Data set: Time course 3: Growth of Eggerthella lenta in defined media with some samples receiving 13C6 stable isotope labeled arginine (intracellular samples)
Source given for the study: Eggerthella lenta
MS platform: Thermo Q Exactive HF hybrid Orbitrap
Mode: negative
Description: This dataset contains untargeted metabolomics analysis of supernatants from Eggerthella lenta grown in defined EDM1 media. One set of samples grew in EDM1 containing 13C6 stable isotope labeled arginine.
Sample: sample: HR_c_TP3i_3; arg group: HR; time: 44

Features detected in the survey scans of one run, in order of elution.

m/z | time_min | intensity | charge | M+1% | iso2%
263.920 | 2.02 | 2.2e4 | - | - | -
302.899 | 2.02 | 2.2e4 | - | - | -
256.893 | 2.02 | 1.9e4 | - | - | -
356.830 | 2.02 | 1.5e4 | - | - | -
374.837 | 2.02 | 1.5e4 | - | - | -
209.834 | 2.02 | 1.5e4 | - | - | -
220.873 | 2.02 | 1.4e4 | - | - | -
192.900 | 2.02 | 1.3e4 | - | - | -
292.896 | 2.03 | 1.6e5 | - | - | -
282.841 | 2.03 | 1.1e5 | - | - | -
149.913 | 2.03 | 1.1e5 | - | - | -
193.911 | 2.03 | 8.5e4 | - | - | -
242.888 | 2.03 | 5.8e4 | - | - | -
197.808 | 2.03 | 5.3e4 | - | - | -
316.910 | 2.03 | 4.9e4 | - | - | -
294.896 | 2.03 | 4.8e4 | - | - | -
223.872 | 2.03 | 4.2e4 | - | - | -
292.870 | 2.03 | 3.5e4 | - | - | -
186.906 | 2.03 | 3.4e4 | - | - | -
382.840 | 2.03 | 3.2e4 | - | - | -
379.866 | 2.03 | 2.6e4 | - | - | -
343.837 | 2.03 | 2.3e4 | - | - | -
242.962 | 2.03 | 2.3e4 | - | - | -
237.886 | 2.03 | 2.1e4 | - | - | -
296.892 | 2.03 | 2.1e4 | - | - | -
326.847 | 2.03 | 2.0e4 | - | - | -
314.818 | 2.03 | 2.0e4 | - | - | -
183.898 | 2.03 | 1.9e4 | - | - | -
188.904 | 2.03 | 1.7e4 | - | - | -
153.869 | 2.03 | 1.4e4 | - | - | -
116.952 | 2.03 | 1.3e4 | - | - | -
163.929 | 2.05 | 1.4e5 | - | - | -
269.907 | 2.05 | 9.4e4 | - | - | -
122.894 | 2.05 | 8.8e4 | - | - | -
228.905 | 2.05 | 7.9e4 | - | - | -
209.919 | 2.05 | 7.2e4 | - | - | -
259.878 | 2.05 | 7.0e4 | - | - | -
243.969 | 2.05 | 6.9e4 | 1 | 27 | 40
383.848 | 2.05 | 6.6e4 | - | - | -
284.838 | 2.05 | 6.3e4 | - | - | -
60.975 | 2.05 | 5.8e4 | - | - | -
182.919 | 2.05 | 5.8e4 | - | - | -
249.922 | 2.05 | 5.2e4 | - | - | -
273.884 | 2.05 | 4.6e4 | - | - | -
372.840 | 2.05 | 3.4e4 | - | - | -
124.891 | 2.05 | 3.2e4 | - | - | -
365.850 | 2.05 | 3.1e4 | - | - | -
205.923 | 2.05 | 2.6e4 | - | - | -
104.928 | 2.05 | 2.5e4 | - | - | -
261.875 | 2.05 | 2.5e4 | - | - | -
206.922 | 2.05 | 2.1e4 | - | - | -
198.904 | 2.05 | 2.0e4 | - | - | -
199.902 | 2.05 | 1.9e4 | - | - | -
200.859 | 2.05 | 1.7e4 | - | - | -
233.879 | 2.05 | 1.6e4 | - | - | -
119.924 | 2.05 | 1.5e4 | - | - | -
201.906 | 2.05 | 1.4e4 | - | - | -
220.927 | 2.05 | 1.4e4 | - | - | -
213.917 | 2.06 | 1.6e5 | - | - | -
60.475 | 2.06 | 1.4e5 | - | - | -
60.476 | 2.06 | 1.2e5 | - | - | -
252.916 | 2.06 | 9.7e4 | - | - | -
249.849 | 2.06 | 9.3e4 | - | - | -
249.892 | 2.06 | 8.4e4 | - | - | -
251.846 | 2.06 | 7.9e4 | - | - | -
222.830 | 2.06 | 6.8e4 | - | - | -
286.897 | 2.06 | 6.7e4 | - | - | -
243.827 | 2.06 | 6.7e4 | - | - | -
60.976 | 2.06 | 4.9e4 | - | - | -
250.892 | 2.06 | 4.5e4 | - | - | -
243.885 | 2.06 | 4.0e4 | - | - | -
231.943 | 2.06 | 2.7e4 | - | - | -
61.474 | 2.06 | 2.7e4 | - | - | -
288.912 | 2.06 | 2.7e4 | - | - | -
303.887 | 2.06 | 2.6e4 | - | - | -
211.915 | 2.06 | 2.4e4 | - | - | -
333.900 | 2.06 | 2.3e4 | - | - | -
162.940 | 2.06 | 2.3e4 | - | - | -
165.929 | 2.06 | 2.3e4 | - | - | -
278.865 | 2.06 | 2.2e4 | - | - | -
124.984 | 2.06 | 2.2e4 | - | - | -
387.844 | 2.06 | 2.1e4 | - | - | -
286.835 | 2.06 | 2.0e4 | - | - | -
60.725 | 2.06 | 1.4e4 | - | - | -
181.912 | 2.06 | 1.3e4 | - | - | -
135.895 | 2.06 | 1.2e4 | - | - | -
65.015 | 2.06 | 1.2e4 | - | - | -
336.879 | 2.07 | 1.4e5 | - | - | -
276.868 | 2.07 | 7.8e4 | - | - | -
134.895 | 2.07 | 7.0e4 | - | - | -
180.919 | 2.07 | 6.0e4 | - | - | -
319.889 | 2.07 | 4.4e4 | - | - | -
246.864 | 2.07 | 4.3e4 | - | - | -
385.848 | 2.07 | 3.6e4 | - | - | -
246.928 | 2.07 | 2.4e4 | - | - | -
223.912 | 2.07 | 2.3e4 | - | - | -
119.908 | 2.07 | 2.3e4 | - | - | -
135.919 | 2.07 | 2.2e4 | - | - | -
61.475 | 2.07 | 1.7e4 | - | - | -
101.925 | 2.07 | 1.4e4 | - | - | -
161.914 | 2.08 | 1.5e5 | - | - | -
232.859 | 2.08 | 6.2e4 | - | - | -
311.857 | 2.08 | 5.4e4 | - | - | -
165.041 | 2.08 | 4.7e4 | - | - | -
101.024 | 2.08 | 3.9e4 | - | - | -
62.985 | 2.08 | 3.5e4 | - | - | -
214.936 | 2.08 | 3.5e4 | - | - | -
315.931 | 2.08 | 3.3e4 | - | - | -
136.892 | 2.08 | 2.7e4 | - | - | -
211.922 | 2.08 | 1.7e4 | - | - | -
358.827 | 2.08 | 1.5e4 | - | - | -
165.909 | 2.08 | 1.4e4 | - | - | -
369.872 | 2.08 | 1.4e4 | - | - | -
230.902 | 2.08 | 1.3e4 | - | - | -
265.920 | 2.08 | 1.2e4 | - | - | -
265.912 | 2.09 | 5.0e4 | - | - | -
63.993 | 2.09 | 4.5e4 | - | - | -
234.856 | 2.09 | 4.3e4 | - | - | -
178.916 | 2.09 | 2.8e4 | - | - | -
197.906 | 2.09 | 2.7e4 | - | - | -
166.892 | 2.09 | 2.0e4 | - | - | -
260.897 | 2.09 | 1.8e4 | - | - | -
162.914 | 2.09 | 1.7e4 | - | - | -
195.957 | 2.09 | 1.5e4 | - | - | -
334.883 | 2.09 | 1.4e4 | - | - | -
255.990 | 2.09 | 1.3e4 | - | - | -
241.833 | 2.11 | 1.2e5 | - | - | -
186.898 | 2.11 | 9.2e4 | - | - | -
341.836 | 2.11 | 6.2e4 | - | - | -
221.875 | 2.11 | 6.1e4 | - | - | -
243.833 | 2.11 | 5.3e4 | - | - | -
204.932 | 2.11 | 4.2e4 | - | - | -
163.914 | 2.11 | 3.4e4 | - | - | -
194.906 | 2.11 | 2.9e4 | - | - | -
212.131 | 2.11 | 2.6e4 | - | - | -
245.827 | 2.11 | 1.9e4 | - | - | -
245.910 | 2.11 | 1.6e4 | - | - | -
307.845 | 2.11 | 1.5e4 | - | - | -
145.070 | 2.11 | 1.4e4 | - | - | -
216.935 | 2.11 | 1.2e4 | - | - | -
215.881 | 2.12 | 8.2e4 | - | - | -
91.020 | 2.12 | 5.6e4 | - | - | -
324.846 | 2.12 | 4.4e4 | - | - | -
222.914 | 2.12 | 3.1e4 | - | - | -
119.035 | 2.12 | 2.7e4 | - | - | -
102.934 | 2.12 | 1.9e4 | - | - | -
229.901 | 2.12 | 1.8e4 | - | - | -
118.030 | 2.12 | 1.5e4 | - | - | -
370.853 | 2.12 | 1.3e4 | - | - | -
115.015 | 2.12 | 1.2e4 | - | - | -
218.876 | 2.13 | 3.8e4 | - | - | -
217.878 | 2.13 | 2.5e4 | - | - | -
215.074 | 2.13 | 1.5e4 | - | - | -
143.054 | 2.13 | 1.5e4 | - | - | -
150.934 | 2.13 | 1.3e4 | - | - | -
207.837 | 2.14 | 4.2e4 | - | - | -
214.824 | 2.14 | 3.4e4 | - | - | -
190.881 | 2.14 | 3.3e4 | - | - | -
184.915 | 2.14 | 2.6e4 | - | - | -
188.895 | 2.14 | 2.5e4 | - | - | -
403.832 | 2.14 | 2.0e4 | - | - | -
213.073 | 2.14 | 1.5e4 | - | - | -
261.893 | 2.15 | 4.6e4 | - | - | -
118.005 | 2.15 | 1.4e4 | - | - | -
192.900 | 2.15 | 1.2e4 | - | - | -
364.874 | 2.18 | 1.3e4 | - | - | -
265.877 | 2.19 | 4.3e4 | - | - | -
231.870 | 2.19 | 2.3e4 | - | - | -
146.945 | 2.19 | 1.3e4 | - | - | -
193.932 | 2.19 | 1.2e4 | - | - | -
187.889 | 2.19 | 1.2e4 | - | - | -
321.872 | 2.21 | 1.4e4 | - | - | -
255.990 | 2.23 | 2.0e4 | - | - | -
146.907 | 2.23 | 2.0e4 | - | - | -
188.949 | 2.23 | 1.8e4 | - | - | -
175.098 | 2.23 | 1.7e4 | - | - | -
316.942 | 2.23 | 1.5e4 | - | - | -
343.022 | 2.23 | 1.4e4 | - | - | -
267.875 | 2.23 | 1.4e4 | - | - | -
157.051 | 2.23 | 1.3e4 | - | - | -
171.947 | 2.24 | 3.1e4 | - | - | -
188.862 | 2.24 | 2.2e4 | - | - | -
199.028 | 2.24 | 1.6e4 | - | - | -
147.927 | 2.24 | 1.4e4 | - | - | -
214.821 | 2.26 | 1.3e4 | - | - | -
265.851 | 2.28 | 8.9e4 | - | - | -
386.842 | 2.28 | 5.4e4 | - | - | -
229.874 | 2.28 | 3.6e4 | - | - | -
91.008 | 2.28 | 2.3e4 | - | - | -
172.868 | 2.28 | 2.2e4 | - | - | -
190.939 | 2.28 | 1.9e4 | - | - | -
156.997 | 2.28 | 1.9e4 | - | - | -
269.845 | 2.28 | 1.6e4 | - | - | -
150.916 | 2.28 | 1.5e4 | - | - | -
352.881 | 2.28 | 1.1e4 | - | - | -
388.842 | 2.29 | 2.6e4 | - | - | -
190.859 | 2.29 | 1.6e4 | - | - | -
264.948 | 2.29 | 1.1e4 | - | - | -
267.848 | 2.30 | 6.2e4 | - | - | -
285.909 | 2.30 | 4.6e4 | - | - | -
112.964 | 2.30 | 2.9e4 | - | - | -
498.785 | 2.30 | 1.8e4 | - | - | -
350.868 | 2.30 | 1.8e4 | - | - | -
102.934 | 2.30 | 1.5e4 | - | - | -
212.937 | 2.30 | 1.3e4 | - | - | -
189.940 | 2.30 | 1.3e4 | - | - | -
275.880 | 2.31 | 4.2e4 | - | - | -
231.998 | 2.31 | 2.7e4 | - | - | -
212.134 | 2.31 | 2.4e4 | - | - | -
100.953 | 2.31 | 2.1e4 | - | - | -
231.918 | 2.31 | 1.7e4 | - | - | -
271.922 | 2.31 | 1.6e4 | - | - | -
337.862 | 2.31 | 1.4e4 | - | - | -
294.180 | 2.31 | 1.3e4 | - | - | -
484.791 | 2.31 | 1.3e4 | - | - | -
482.790 | 2.31 | 1.2e4 | - | - | -
129.936 | 2.32 | 4.2e4 | - | - | -
351.868 | 2.32 | 1.7e4 | - | - | -
326.830 | 2.32 | 1.6e4 | - | - | -
112.981 | 2.32 | 1.5e4 | - | - | -
212.063 | 2.32 | 1.4e4 | - | - | -
128.878 | 2.32 | 1.4e4 | - | - | -
116.905 | 2.32 | 1.1e4 | - | - | -
207.051 | 2.32 | 1.1e4 | - | - | -
169.018 | 2.34 | 1.4e5 | - | - | -
349.867 | 2.34 | 8.0e4 | - | - | -
112.017 | 2.34 | 3.9e4 | - | - | -
190.878 | 2.34 | 2.6e4 | - | - | -
171.932 | 2.34 | 1.9e4 | - | - | -
340.855 | 2.34 | 1.6e4 | - | - | -
208.919 | 2.34 | 1.4e4 | - | - | -
231.945 | 2.34 | 1.4e4 | - | - | -
115.898 | 2.34 | 1.3e4 | - | - | -
417.855 | 2.34 | 1.3e4 | - | - | -
297.954 | 2.35 | 3.6e4 | - | - | -
256.950 | 2.35 | 3.2e4 | - | - | -
174.016 | 2.35 | 1.4e4 | - | - | -
347.872 | 2.35 | 1.2e4 | - | - | -
258.951 | 2.36 | 2.1e4 | - | - | -
203.093 | 2.36 | 1.5e4 | - | - | -
376.813 | 2.36 | 1.4e4 | - | - | -
467.803 | 2.36 | 1.1e4 | - | - | -
138.907 | 2.37 | 1.6e4 | - | - | -
213.879 | 2.37 | 1.3e4 | - | - | -
385.833 | 2.37 | 1.1e4 | - | - | -
95.025 | 2.39 | 1.3e4 | - | - | -
101.952 | 2.39 | 1.3e4 | - | - | -
176.039 | 2.39 | 1.1e4 | - | - | -
136.863 | 2.40 | 9.6e4 | - | - | -
61.979 | 2.40 | 4.5e4 | - | - | -
212.017 | 2.40 | 2.5e4 | - | - | -
146.906 | 2.40 | 2.3e4 | - | - | -
354.032 | 2.40 | 1.3e4 | - | - | -
300.920 | 2.40 | 1.2e4 | - | - | -
143.054 | 2.40 | 1.2e4 | - | - | -
255.091 | 2.40 | 1.1e4 | - | - | -
112.963 | 2.41 | 3.3e4 | - | - | -
231.865 | 2.41 | 2.2e4 | - | - | -
130.059 | 2.41 | 1.2e4 | - | - | -
219.846 | 2.42 | 7.1e4 | - | - | -
259.816 | 2.42 | 6.8e4 | - | - | -
174.926 | 2.42 | 3.6e4 | - | - | -
263.890 | 2.42 | 3.5e4 | - | - | -
299.866 | 2.42 | 2.2e4 | - | - | -
183.033 | 2.42 | 2.1e4 | - | - | -
246.928 | 2.42 | 1.7e4 | - | - | -
391.871 | 2.42 | 1.4e4 | - | - | -
367.858 | 2.42 | 1.2e4 | - | - | -
150.934 | 2.42 | 1.2e4 | - | - | -
390.838 | 2.42 | 1.2e4 | - | - | -
173.082 | 2.42 | 1.2e4 | - | - | -
186.864 | 2.42 | 1.2e4 | - | - | -
335.836 | 2.42 | 1.2e4 | - | - | -
221.843 | 2.44 | 4.5e4 | - | - | -
340.836 | 2.44 | 2.8e4 | - | - | -
128.018 | 2.44 | 1.4e4 | - | - | -
372.808 | 2.44 | 1.2e4 | - | - | -
92.920 | 2.44 | 1.2e4 | - | - | -
190.976 | 2.45 | 2.9e4 | - | - | -
147.066 | 2.45 | 1.9e4 | - | - | -
86.000 | 2.46 | 8.1e4 | - | - | -
91.007 | 2.46 | 2.0e4 | - | - | -
128.933 | 2.46 | 1.7e4 | - | - | -
258.819 | 2.46 | 1.7e4 | - | - | -
142.944 | 2.46 | 1.4e4 | - | - | -
206.082 | 2.46 | 1.2e4 | - | - | -
200.859 | 2.46 | 1.1e4 | - | - | -
315.833 | 2.47 | 5.1e4 | - | - | -
317.830 | 2.47 | 4.5e4 | - | - | -
348.860 | 2.47 | 3.1e4 | - | - | -
126.936 | 2.47 | 2.5e4 | - | - | -
297.869 | 2.47 | 2.1e4 | - | - | -
187.061 | 2.47 | 1.9e4 | - | - | -
146.907 | 2.47 | 1.8e4 | - | - | -
190.939 | 2.47 | 1.8e4 | - | - | -
321.904 | 2.47 | 1.4e4 | - | - | -
112.990 | 2.47 | 1.3e4 | - | - | -
357.881 | 2.47 | 1.3e4 | - | - | -
175.925 | 2.48 | 1.2e4 | - | - | -
326.904 | 2.50 | 1.3e4 | - | - | -
193.927 | 2.50 | 1.1e4 | - | - | -
241.914 | 2.50 | 1.1e4 | - | - | -
327.859 | 2.52 | 1.7e4 | - | - | -
294.831 | 2.52 | 1.5e4 | - | - | -
135.011 | 2.54 | 5.7e4 | - | - | -
253.093 | 2.54 | 3.7e4 | - | - | -
213.917 | 2.54 | 1.2e4 | - | - | -
140.986 | 2.55 | 4.6e4 | - | - | -
100.953 | 2.55 | 1.8e4 | - | - | -
277.877 | 2.55 | 1.5e4 | - | - | -
325.862 | 2.56 | 3.5e4 | - | - | -
334.864 | 2.56 | 1.7e4 | - | - | -
408.824 | 2.56 | 1.7e4 | - | - | -
256.822 | 2.56 | 1.5e4 | - | - | -
270.943 | 2.56 | 1.5e4 | - | - | -
253.827 | 2.56 | 1.5e4 | - | - | -
184.890 | 2.56 | 1.3e4 | - | - | -
486.767 | 2.56 | 1.2e4 | - | - | -
238.858 | 2.56 | 1.2e4 | - | - | -
68.014 | 2.57 | 4.1e4 | - | - | -
135.011 | 2.59 | 1.4e5 | - | - | -
212.021 | 2.59 | 1.9e4 | - | - | -
103.040 | 2.60 | 4.1e4 | - | - | -
190.979 | 2.60 | 2.4e4 | - | - | -
132.015 | 2.60 | 2.1e4 | - | - | -
232.000 | 2.60 | 1.9e4 | - | - | -
212.134 | 2.60 | 1.9e4 | - | - | -
365.849 | 2.60 | 1.3e4 | - | - | -
114.020 | 2.60 | 1.2e4 | - | - | -
133.012 | 2.61 | 7.8e4 | - | - | -
134.014 | 2.61 | 3.7e4 | - | - | -
124.955 | 2.61 | 2.0e4 | - | - | -
214.824 | 2.62 | 1.1e4 | - | - | -
116.906 | 2.62 | 1.1e4 | - | - | -
212.019 | 2.64 | 2.3e4 | - | - | -
90.988 | 2.65 | 5.1e4 | - | - | -
223.900 | 2.65 | 1.3e4 | - | - | -
339.200 | 2.65 | 1.2e4 | - | - | -
230.960 | 2.66 | 1.9e4 | - | - | -
190.878 | 2.67 | 2.4e4 | - | - | -
147.066 | 2.67 | 2.1e4 | - | - | -
87.045 | 2.67 | 1.6e4 | - | - | -
112.964 | 2.69 | 3.8e4 | - | - | -
115.015 | 2.69 | 2.7e4 | - | - | -
231.994 | 2.69 | 1.8e4 | - | - | -
161.936 | 2.69 | 1.7e4 | - | - | -
156.998 | 2.69 | 1.1e4 | - | - | -
98.949 | 2.70 | 5.4e4 | - | - | -
191.073 | 2.70 | 5.0e4 | - | - | -
117.000 | 2.70 | 2.8e4 | - | - | -
231.866 | 2.70 | 2.1e4 | - | - | -
215.905 | 2.70 | 1.7e4 | - | - | -
205.051 | 2.70 | 1.5e4 | - | - | -
192.911 | 2.70 | 1.4e4 | - | - | -
173.963 | 2.70 | 1.4e4 | - | - | -
163.006 | 2.70 | 1.4e4 | - | - | -
165.001 | 2.70 | 1.2e4 | - | - | -
163.040 | 2.70 | 1.2e4 | - | - | -
234.856 | 2.70 | 1.1e4 | - | - | -
145.031 | 2.71 | 4.0e4 | - | - | -
233.045 | 2.71 | 2.5e4 | - | - | -
161.043 | 2.71 | 2.2e4 | - | - | -
189.038 | 2.71 | 2.0e4 | - | - | -
232.049 | 2.71 | 1.4e4 | - | - | -
160.047 | 2.71 | 1.4e4 | - | - | -
168.989 | 2.71 | 1.3e4 | - | - | -
112.981 | 2.72 | 1.5e4 | - | - | -
204.054 | 2.72 | 1.2e4 | - | - | -
335.862 | 2.75 | 1.2e4 | - | - | -
134.014 | 2.77 | 6.9e4 | - | - | -
238.913 | 2.77 | 3.1e4 | - | - | -
168.013 | 2.77 | 1.9e4 | - | - | -
237.916 | 2.77 | 1.2e4 | - | - | -
159.009 | 2.79 | 6.6e4 | - | - | -
179.014 | 2.79 | 4.4e4 | - | - | -
178.018 | 2.79 | 4.1e4 | - | - | -
158.012 | 2.79 | 4.0e4 | - | - | -
247.005 | 2.79 | 3.6e4 | - | - | -
176.023 | 2.79 | 2.7e4 | - | - | -
143.933 | 2.79 | 2.5e4 | - | - | -
161.007 | 2.79 | 2.3e4 | - | - | -
221.026 | 2.79 | 2.0e4 | - | - | -
202.019 | 2.79 | 1.6e4 | - | - | -
248.025 | 2.80 | 5.5e4 | - | - | -
107.013 | 2.80 | 3.3e4 | - | - | -
220.030 | 2.80 | 2.7e4 | - | - | -
247.028 | 2.80 | 2.4e4 | - | - | -
131.014 | 2.80 | 2.1e4 | - | - | -
206.013 | 2.80 | 1.3e4 | - | - | -
150.002 | 2.80 | 1.2e4 | - | - | -
195.011 | 2.82 | 2.4e4 | - | - | -
246.009 | 2.82 | 2.0e4 | - | - | -
112.990 | 2.82 | 1.6e4 | - | - | -
124.982 | 2.82 | 1.3e4 | - | - | -
132.016 | 2.83 | 1.3e5 | - | - | -
61.010 | 2.83 | 7.6e4 | - | - | -
151.023 | 2.83 | 5.1e4 | - | - | -
87.009 | 2.83 | 4.0e4 | - | - | -
202.998 | 2.83 | 3.7e4 | - | - | -
177.019 | 2.83 | 3.4e4 | - | - | -
